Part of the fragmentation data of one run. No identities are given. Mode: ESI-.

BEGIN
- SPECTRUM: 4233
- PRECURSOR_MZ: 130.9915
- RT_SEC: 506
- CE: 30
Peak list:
61.9872 <100>  130.9920 <2>
END

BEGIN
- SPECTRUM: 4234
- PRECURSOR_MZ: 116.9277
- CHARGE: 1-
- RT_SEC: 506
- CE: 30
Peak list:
59.0125 <1>  66.0087 <5>  73.0281 <1>
90.9696 <1>  99.9248 <24>  100.9249 <2>
115.1039 <1>  116.9277 <100>
END

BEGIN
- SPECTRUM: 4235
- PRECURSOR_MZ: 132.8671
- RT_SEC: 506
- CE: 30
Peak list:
61.9870 <7>  63.9913 <3>  68.9946 <91>
112.9847 <28>  115.9196 <5>  132.8672 <100>
END

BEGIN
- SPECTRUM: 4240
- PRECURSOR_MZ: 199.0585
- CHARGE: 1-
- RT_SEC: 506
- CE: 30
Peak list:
61.9871 <100>  70.0553 <2>  70.0641 <3>
154.9001 <4>  164.8592 <3>  164.9163 <4>
164.9362 <3>  190.7884 <3>
END

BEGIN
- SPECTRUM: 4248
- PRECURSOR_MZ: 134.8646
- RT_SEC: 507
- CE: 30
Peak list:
90.8634 <2>  93.9190 <2>  134.8646 <100>
END

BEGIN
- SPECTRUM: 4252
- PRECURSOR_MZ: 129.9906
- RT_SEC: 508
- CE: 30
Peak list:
61.9872 <100>
END

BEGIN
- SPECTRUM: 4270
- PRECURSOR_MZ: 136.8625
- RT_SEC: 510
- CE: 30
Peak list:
55.9645 <5>  80.8837 <5>  93.0337 <21>
108.0203 <8>  109.0508 <11>  109.9980 <5>
122.8838 <6>  136.8622 <100>
END

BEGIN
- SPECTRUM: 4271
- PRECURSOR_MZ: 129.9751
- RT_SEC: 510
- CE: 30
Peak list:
61.9872 <100>
END

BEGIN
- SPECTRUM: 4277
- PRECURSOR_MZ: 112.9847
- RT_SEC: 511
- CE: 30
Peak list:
68.9946 <100>  112.9846 <4>
END

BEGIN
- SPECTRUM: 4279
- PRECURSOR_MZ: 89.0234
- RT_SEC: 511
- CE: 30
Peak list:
57.0361 <3>  60.9362 <3>  71.0129 <4>
89.0234 <100>
END

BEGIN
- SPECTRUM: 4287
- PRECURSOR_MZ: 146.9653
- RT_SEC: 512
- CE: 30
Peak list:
61.9872 <100>
END

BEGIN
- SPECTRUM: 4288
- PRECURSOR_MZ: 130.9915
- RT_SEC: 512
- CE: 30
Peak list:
61.9872 <100>
END

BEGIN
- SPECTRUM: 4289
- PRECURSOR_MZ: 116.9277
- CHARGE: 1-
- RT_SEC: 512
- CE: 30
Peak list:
66.0085 <5>  70.9318 <1>  73.0283 <1>
90.0085 <1>  99.9249 <27>  100.9248 <3>
116.9277 <100>
END

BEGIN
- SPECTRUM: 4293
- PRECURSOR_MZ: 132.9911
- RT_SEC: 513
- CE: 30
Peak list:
63.9915 <3>  68.9946 <100>  112.9847 <37>
115.9200 <9>
END

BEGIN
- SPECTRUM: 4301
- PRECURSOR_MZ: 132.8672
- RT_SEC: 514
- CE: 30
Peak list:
61.9871 <7>  63.9913 <7>  68.9946 <100>
112.9847 <33>  115.9197 <11>  132.8672 <76>
END

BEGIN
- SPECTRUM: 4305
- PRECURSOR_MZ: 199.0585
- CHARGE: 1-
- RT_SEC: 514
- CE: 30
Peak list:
61.9872 <100>  85.9795 <3>  101.9449 <3>
111.0625 <2>  136.8621 <3>  137.8963 <3>
152.9057 <3>  154.8987 <4>  164.9105 <3>
164.9222 <3>
END

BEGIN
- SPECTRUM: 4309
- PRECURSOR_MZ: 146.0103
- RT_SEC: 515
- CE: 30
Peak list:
61.9872 <100>  101.9509 <3>  102.9225 <3>
END

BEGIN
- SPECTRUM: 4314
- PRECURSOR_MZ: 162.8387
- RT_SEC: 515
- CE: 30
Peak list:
55.9991 <2>  61.9872 <41>  63.9027 <2>
66.0085 <9>  115.9199 <5>  118.0153 <4>
118.9918 <9>  134.8940 <3>  162.8388 <100>
END

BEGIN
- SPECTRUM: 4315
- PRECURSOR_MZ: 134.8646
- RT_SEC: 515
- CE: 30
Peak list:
60.9227 <2>  60.9259 <2>  65.9968 <2>
134.8647 <100>
END

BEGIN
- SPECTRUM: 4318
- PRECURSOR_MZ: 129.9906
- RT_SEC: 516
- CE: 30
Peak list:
61.9872 <100>
END

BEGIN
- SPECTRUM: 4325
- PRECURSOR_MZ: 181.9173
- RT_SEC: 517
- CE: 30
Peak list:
61.9872 <4>  68.9946 <55>  88.0018 <3>
112.9847 <100>  153.9224 <2>
END

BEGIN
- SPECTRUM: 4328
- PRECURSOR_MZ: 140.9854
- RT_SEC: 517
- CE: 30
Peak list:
57.5977 <9>  62.6695 <9>  85.1221 <12>
87.5173 <10>  90.8426 <11>  91.2680 <12>
99.9245 <100>  109.5755 <12>  109.9323 <15>
117.6857 <12>
END

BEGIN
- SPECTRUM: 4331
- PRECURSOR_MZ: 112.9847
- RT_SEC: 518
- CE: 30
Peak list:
68.9946 <100>  112.9848 <3>
END

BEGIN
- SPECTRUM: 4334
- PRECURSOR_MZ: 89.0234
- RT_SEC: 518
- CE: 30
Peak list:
50.9532 <3>  58.1200 <3>  63.2438 <4>
74.6017 <4>  78.2925 <4>  79.0969 <4>
89.0234 <100>
END

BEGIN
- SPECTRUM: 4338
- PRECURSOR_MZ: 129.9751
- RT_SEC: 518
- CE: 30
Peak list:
61.9872 <100>
END

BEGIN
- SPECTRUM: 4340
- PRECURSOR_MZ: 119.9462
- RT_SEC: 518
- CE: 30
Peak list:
54.4284 <2>  61.9872 <100>  67.5740 <3>
91.5259 <3>  94.5771 <3>  109.7950 <3>
112.2383 <3>
END

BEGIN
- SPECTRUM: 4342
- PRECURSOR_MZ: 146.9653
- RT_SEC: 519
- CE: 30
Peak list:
61.9872 <100>
END

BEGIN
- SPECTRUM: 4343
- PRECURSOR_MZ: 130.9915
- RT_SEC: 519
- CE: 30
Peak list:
61.9872 <100>
END

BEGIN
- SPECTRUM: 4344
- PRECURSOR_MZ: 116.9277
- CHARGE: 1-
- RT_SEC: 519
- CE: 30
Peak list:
53.0408 <1>  59.0126 <1>  66.0084 <4>
73.0281 <1>  90.0087 <1>  98.1159 <1>
99.9248 <27>  100.9249 <2>  116.9277 <100>
END

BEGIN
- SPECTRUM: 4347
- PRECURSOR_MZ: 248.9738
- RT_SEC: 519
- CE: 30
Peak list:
68.9945 <62>  70.0729 <38>  112.9850 <74>
164.8670 <42>  164.9202 <83>  207.1545 <44>
248.9750 <100>
END

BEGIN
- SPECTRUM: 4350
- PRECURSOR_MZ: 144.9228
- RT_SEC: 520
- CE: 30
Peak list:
80.9642 <6>  80.9946 <24>  83.0490 <7>
99.0806 <8>  101.9509 <20>  101.9706 <5>
102.9224 <11>  115.9200 <100>  116.9199 <5>
122.8324 <5>
END

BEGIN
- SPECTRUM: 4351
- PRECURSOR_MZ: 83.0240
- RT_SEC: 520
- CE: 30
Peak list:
57.5987 <4>  83.0240 <100>
END

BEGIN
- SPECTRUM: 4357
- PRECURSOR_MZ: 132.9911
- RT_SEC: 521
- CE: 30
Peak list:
61.9871 <4>  63.9914 <2>  68.9946 <100>
108.9414 <2>  112.9846 <35>  115.9199 <13>
END

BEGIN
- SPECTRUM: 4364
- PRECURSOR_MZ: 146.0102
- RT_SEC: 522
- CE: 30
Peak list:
61.9872 <100>  102.9226 <2>
END

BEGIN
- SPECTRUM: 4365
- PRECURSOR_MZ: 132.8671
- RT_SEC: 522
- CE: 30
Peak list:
61.9871 <6>  63.9913 <7>  68.9946 <100>
112.9847 <34>  115.9201 <11>  132.8671 <59>
END

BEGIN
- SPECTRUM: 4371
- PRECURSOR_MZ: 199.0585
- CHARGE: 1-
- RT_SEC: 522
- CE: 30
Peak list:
56.9587 <3>  61.9871 <100>  164.9167 <6>
164.9635 <3>  194.9402 <3>
END

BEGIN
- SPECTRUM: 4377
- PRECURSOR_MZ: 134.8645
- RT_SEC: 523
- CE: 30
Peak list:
57.9954 <2>  81.8691 <2>  88.8695 <3>
94.0449 <2>  134.8647 <100>
END

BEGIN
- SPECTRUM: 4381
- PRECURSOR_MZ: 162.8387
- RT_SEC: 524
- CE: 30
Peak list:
61.9871 <63>  66.0086 <17>  94.1053 <4>
115.9202 <21>  118.9920 <19>  136.8668 <4>
162.8387 <100>
END

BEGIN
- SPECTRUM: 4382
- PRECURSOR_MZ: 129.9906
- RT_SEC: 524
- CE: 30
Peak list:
61.9872 <100>
END

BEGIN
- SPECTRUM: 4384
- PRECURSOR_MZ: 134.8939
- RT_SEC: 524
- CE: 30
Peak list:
71.0011 <5>  109.0504 <6>  113.0860 <6>
134.8939 <100>
END

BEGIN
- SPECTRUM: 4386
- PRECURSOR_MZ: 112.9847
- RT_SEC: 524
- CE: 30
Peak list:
68.9946 <100>  112.9851 <3>
END

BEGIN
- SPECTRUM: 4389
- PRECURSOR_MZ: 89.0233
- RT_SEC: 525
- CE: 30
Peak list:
56.9719 <3>  60.3474 <4>  76.1276 <4>
77.1776 <4>  78.2754 <4>  89.0234 <100>
END

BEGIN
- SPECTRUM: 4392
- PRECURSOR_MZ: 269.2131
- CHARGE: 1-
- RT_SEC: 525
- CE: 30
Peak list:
83.0490 <15>  164.8648 <8>  164.9106 <19>
183.9130 <10>  201.7996 <11>  235.0638 <9>
269.2138 <100>
END

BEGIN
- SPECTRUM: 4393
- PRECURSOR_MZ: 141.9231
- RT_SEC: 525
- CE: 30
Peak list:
57.9746 <6>  65.9748 <4>  77.9466 <11>
95.9157 <9>  99.9249 <100>  113.9256 <7>
141.9232 <7>
END

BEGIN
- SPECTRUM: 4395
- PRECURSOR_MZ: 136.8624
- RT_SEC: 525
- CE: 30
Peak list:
61.9871 <6>  66.0084 <6>  69.9524 <6>
93.0334 <30>  99.9178 <7>  108.0211 <9>
109.0509 <13>  136.8622 <100>
END

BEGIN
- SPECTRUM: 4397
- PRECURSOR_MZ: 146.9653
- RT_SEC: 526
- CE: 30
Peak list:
61.9872 <100>
END

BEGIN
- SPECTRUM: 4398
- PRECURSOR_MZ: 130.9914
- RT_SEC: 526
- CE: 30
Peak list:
61.9871 <100>
END

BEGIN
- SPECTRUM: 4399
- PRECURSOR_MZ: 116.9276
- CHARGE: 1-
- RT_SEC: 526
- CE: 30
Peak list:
61.9866 <1>  66.0086 <5>  73.0283 <1>
90.0086 <1>  99.9247 <23>  100.9249 <3>
116.9277 <100>
END

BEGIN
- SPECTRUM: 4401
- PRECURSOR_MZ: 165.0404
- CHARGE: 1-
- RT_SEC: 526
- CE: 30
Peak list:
61.9872 <2>  74.9896 <9>  91.0212 <2>
108.9367 <3>  121.0282 <9>  136.9318 <32>
149.0090 <100>  150.0093 <2>  165.0405 <9>
END

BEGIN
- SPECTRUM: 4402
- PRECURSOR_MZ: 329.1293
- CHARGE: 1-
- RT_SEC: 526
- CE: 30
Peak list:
61.9871 <19>  118.9654 <19>  164.9131 <21>
164.9243 <22>  184.1444 <22>  279.2726 <19>
299.1201 <30>  329.1309 <100>
END

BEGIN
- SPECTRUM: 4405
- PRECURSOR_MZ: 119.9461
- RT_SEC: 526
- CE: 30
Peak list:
52.4327 <3>  61.9872 <100>  75.4446 <3>
85.6888 <3>  87.3742 <3>  97.8428 <3>
102.9464 <3>  104.4132 <4>
END

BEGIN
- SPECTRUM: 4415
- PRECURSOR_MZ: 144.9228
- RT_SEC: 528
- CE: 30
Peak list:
80.9946 <26>  83.0488 <4>  85.0310 <3>
99.0801 <4>  101.0600 <4>  101.9508 <7>
102.9221 <7>  115.9199 <100>  116.9200 <4>
116.9274 <4>
END

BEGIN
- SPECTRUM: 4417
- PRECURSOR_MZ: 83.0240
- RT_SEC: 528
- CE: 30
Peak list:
53.9494 <3>  57.0200 <3>  83.0240 <100>
END

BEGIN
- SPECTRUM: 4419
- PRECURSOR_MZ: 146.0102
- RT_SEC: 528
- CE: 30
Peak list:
61.9872 <100>  102.9227 <2>
END

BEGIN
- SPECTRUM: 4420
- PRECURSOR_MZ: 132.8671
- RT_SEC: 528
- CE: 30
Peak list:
61.9870 <7>  63.9914 <4>  68.9946 <100>
112.9847 <33>  115.9198 <15>  132.8671 <57>
END

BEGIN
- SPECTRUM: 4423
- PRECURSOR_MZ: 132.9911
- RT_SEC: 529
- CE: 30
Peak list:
61.9871 <2>  63.9912 <7>  68.9946 <100>
112.9848 <36>  115.9199 <13>
END

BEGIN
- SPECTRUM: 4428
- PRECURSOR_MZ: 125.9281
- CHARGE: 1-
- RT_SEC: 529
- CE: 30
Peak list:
57.9744 <11>  61.9935 <8>  70.0612 <11>
112.9100 <10>  125.9277 <100>
END

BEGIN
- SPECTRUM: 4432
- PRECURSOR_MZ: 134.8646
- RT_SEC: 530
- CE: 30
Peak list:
99.9245 <3>  122.0583 <2>  134.8648 <100>
END

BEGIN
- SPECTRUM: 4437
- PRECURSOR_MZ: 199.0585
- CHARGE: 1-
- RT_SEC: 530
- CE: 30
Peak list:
57.9561 <3>  61.9872 <100>  102.8989 <3>
164.8683 <5>  164.9142 <5>
END

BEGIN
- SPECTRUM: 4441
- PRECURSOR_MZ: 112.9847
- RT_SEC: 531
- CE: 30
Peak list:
68.9946 <100>  112.9848 <3>
END

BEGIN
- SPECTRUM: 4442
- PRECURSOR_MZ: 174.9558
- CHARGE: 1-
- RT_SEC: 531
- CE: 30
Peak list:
61.9870 <6>  118.9654 <43>  146.9606 <100>
174.9556 <4>
END

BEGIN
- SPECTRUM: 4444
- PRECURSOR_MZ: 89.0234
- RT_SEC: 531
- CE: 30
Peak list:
51.9139 <3>  53.9693 <3>  70.0341 <3>
89.0234 <100>
END

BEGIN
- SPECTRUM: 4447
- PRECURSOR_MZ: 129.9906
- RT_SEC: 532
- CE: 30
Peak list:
61.9872 <100>
END

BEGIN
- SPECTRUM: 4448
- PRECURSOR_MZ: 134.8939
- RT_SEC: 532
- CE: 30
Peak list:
65.0134 <6>  77.0308 <5>  91.9221 <5>
108.0220 <5>  109.0507 <7>  134.8939 <100>
END

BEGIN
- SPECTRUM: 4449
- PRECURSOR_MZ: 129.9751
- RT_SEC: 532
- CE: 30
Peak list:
61.9872 <100>
END

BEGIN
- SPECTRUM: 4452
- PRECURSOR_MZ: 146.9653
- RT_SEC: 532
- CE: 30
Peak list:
61.9872 <100>
END

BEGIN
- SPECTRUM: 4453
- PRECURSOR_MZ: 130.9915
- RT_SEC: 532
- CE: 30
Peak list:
61.9872 <100>
END

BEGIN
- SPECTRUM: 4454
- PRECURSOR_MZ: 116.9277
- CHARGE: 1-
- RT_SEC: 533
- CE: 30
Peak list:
59.0127 <1>  66.0087 <5>  73.0284 <1>
99.9248 <26>  100.9250 <3>  116.9277 <100>
END

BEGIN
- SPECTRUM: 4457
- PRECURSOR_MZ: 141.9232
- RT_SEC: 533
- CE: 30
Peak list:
57.9741 <3>  67.0420 <4>  92.9578 <4>
99.9248 <100>  109.9333 <7>  141.9230 <8>
END

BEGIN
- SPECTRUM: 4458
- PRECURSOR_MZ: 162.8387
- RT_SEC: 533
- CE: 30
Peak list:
61.9871 <100>  66.0085 <15>  91.0609 <6>
108.1151 <6>  115.9197 <28>  118.0150 <32>
118.9917 <14>  119.0125 <7>  133.8728 <7>
162.8386 <93>
END

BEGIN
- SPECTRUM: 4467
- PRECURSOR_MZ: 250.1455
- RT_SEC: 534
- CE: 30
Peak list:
62.9301 <2>  68.9946 <15>  112.9849 <19>
132.1091 <2>  200.9707 <3>  250.1459 <100>
END

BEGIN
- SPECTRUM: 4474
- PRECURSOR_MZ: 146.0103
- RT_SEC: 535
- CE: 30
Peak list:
61.9872 <100>
END

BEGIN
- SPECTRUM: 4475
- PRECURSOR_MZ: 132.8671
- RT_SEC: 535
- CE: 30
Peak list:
61.9872 <4>  63.9913 <7>  68.9946 <100>
112.9847 <33>  115.9196 <12>  132.8671 <60>
END

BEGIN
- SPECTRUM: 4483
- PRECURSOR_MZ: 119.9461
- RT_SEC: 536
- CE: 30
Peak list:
61.6474 <3>  61.9871 <100>  62.4677 <3>
69.9936 <3>  79.0785 <3>  79.5290 <3>
END

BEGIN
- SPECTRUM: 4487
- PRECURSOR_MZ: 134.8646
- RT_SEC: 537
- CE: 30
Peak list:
109.0513 <4>  118.9972 <2>  134.8647 <100>
END

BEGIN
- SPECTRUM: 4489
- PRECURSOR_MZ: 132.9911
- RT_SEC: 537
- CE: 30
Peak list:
61.9870 <10>  63.9913 <5>  68.9946 <100>
112.9847 <41>  115.9198 <14>
END

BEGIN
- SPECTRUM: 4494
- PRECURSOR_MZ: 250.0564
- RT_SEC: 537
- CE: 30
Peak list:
68.9944 <61>  112.9847 <100>  164.9005 <16>
END

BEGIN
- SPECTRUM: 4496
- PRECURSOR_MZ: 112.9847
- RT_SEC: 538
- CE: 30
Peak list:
68.9946 <100>  112.9850 <2>
END

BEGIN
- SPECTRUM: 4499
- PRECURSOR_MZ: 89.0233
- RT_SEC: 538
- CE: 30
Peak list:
51.4177 <3>  53.1825 <4>  53.4318 <3>
68.6421 <3>  84.1237 <4>  89.0233 <100>
END

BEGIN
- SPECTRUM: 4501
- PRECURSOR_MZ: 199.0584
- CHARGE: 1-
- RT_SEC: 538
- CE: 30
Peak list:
61.9872 <100>  73.0626 <3>  118.9652 <4>
148.0815 <4>  164.9247 <5>
END

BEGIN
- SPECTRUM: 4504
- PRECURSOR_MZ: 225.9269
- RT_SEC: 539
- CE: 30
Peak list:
61.9872 <100>  103.8595 <7>  164.9177 <9>
164.9297 <11>  225.9270 <10>
END

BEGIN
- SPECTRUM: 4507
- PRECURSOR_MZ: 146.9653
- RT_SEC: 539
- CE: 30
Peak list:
61.9872 <100>
END

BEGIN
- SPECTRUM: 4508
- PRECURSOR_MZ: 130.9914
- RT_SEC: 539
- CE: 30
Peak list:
61.9872 <100>
END

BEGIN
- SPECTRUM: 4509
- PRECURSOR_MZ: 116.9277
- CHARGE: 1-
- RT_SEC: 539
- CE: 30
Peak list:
59.0125 <1>  66.0086 <5>  73.0282 <1>
86.9331 <1>  90.0086 <1>  99.9249 <25>
100.9249 <2>  116.9277 <100>
END

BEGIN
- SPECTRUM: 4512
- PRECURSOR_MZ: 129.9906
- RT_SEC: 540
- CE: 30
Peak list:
61.9872 <100>
END

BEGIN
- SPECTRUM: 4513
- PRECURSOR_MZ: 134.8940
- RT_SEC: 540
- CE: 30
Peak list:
52.0796 <3>  52.6187 <3>  73.2882 <4>
101.1835 <4>  101.7839 <4>  105.1554 <5>
119.6124 <4>  134.8940 <100>
END

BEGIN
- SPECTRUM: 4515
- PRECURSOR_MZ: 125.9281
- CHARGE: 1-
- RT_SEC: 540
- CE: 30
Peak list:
56.1563 <9>  57.9745 <17>  59.8638 <11>
70.4790 <10>  103.3729 <14>  103.4468 <14>
103.7010 <11>  104.1329 <11>  125.9280 <100>
END

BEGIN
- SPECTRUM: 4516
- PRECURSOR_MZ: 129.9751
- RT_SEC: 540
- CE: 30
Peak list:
61.9871 <100>
END

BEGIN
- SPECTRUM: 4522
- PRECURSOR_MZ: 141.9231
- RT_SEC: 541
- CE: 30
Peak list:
77.9462 <4>  99.9249 <100>  109.9332 <6>
133.1472 <3>
END

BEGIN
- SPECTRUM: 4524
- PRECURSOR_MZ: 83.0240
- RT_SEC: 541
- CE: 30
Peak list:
78.5149 <4>  83.0240 <100>
END

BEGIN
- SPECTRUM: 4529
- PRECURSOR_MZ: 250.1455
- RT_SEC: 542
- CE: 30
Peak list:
61.9873 <2>  68.9944 <10>  112.9848 <18>
118.8964 <2>  164.9032 <2>  164.9160 <3>
250.1457 <100>
END

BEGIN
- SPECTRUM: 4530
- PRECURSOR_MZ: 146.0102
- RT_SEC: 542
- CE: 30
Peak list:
61.9872 <100>
END

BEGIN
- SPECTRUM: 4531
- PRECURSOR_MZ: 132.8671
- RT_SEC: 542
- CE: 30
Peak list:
61.9870 <9>  63.9913 <9>  68.9946 <100>
112.9849 <31>  115.9199 <14>  132.8671 <71>
END

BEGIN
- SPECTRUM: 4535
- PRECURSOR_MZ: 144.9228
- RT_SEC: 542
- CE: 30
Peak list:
50.9604 <4>  60.9277 <4>  80.9947 <41>
83.0496 <5>  99.0806 <12>  101.0599 <6>
101.9509 <7>  108.9708 <5>  115.9198 <100>
END

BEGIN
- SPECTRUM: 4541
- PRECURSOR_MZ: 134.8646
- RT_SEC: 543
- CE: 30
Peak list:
53.9286 <3>  101.8506 <3>  134.8647 <100>
END

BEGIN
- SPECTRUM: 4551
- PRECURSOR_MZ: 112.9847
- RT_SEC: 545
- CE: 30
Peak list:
68.9946 <100>  112.9846 <3>
END

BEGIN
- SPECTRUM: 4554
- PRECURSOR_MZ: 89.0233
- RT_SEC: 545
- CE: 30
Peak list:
51.4608 <3>  51.5341 <2>  51.9343 <3>
55.4800 <3>  58.4063 <3>  71.4486 <4>
72.4663 <3>  76.2451 <3>  78.9619 <3>
89.0233 <100>
END

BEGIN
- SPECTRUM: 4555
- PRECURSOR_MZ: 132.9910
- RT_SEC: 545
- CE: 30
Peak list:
61.9871 <6>  63.9913 <4>  68.9946 <100>
112.9848 <33>  115.9201 <13>
END

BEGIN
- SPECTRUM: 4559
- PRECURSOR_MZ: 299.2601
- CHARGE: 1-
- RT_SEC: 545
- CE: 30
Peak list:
99.8650 <17>  164.9138 <24>  279.8441 <15>
299.2613 <100>
END

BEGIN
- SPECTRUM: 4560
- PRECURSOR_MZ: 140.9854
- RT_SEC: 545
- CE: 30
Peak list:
65.0289 <5>  68.9943 <9>  89.0237 <7>
99.9249 <100>  109.9334 <6>
END

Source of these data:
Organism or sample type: Homo sapiens
Acquired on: Thermo Q Exactive Orbitrap
Preparation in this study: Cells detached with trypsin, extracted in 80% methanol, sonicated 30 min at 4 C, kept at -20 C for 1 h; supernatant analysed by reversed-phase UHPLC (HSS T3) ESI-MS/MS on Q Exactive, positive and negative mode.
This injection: method: negative mode, reversed phase; material: cultured cells; strain: T24 bladder cancer cell line; treatment: normoxia (control); time: 24 h
Project: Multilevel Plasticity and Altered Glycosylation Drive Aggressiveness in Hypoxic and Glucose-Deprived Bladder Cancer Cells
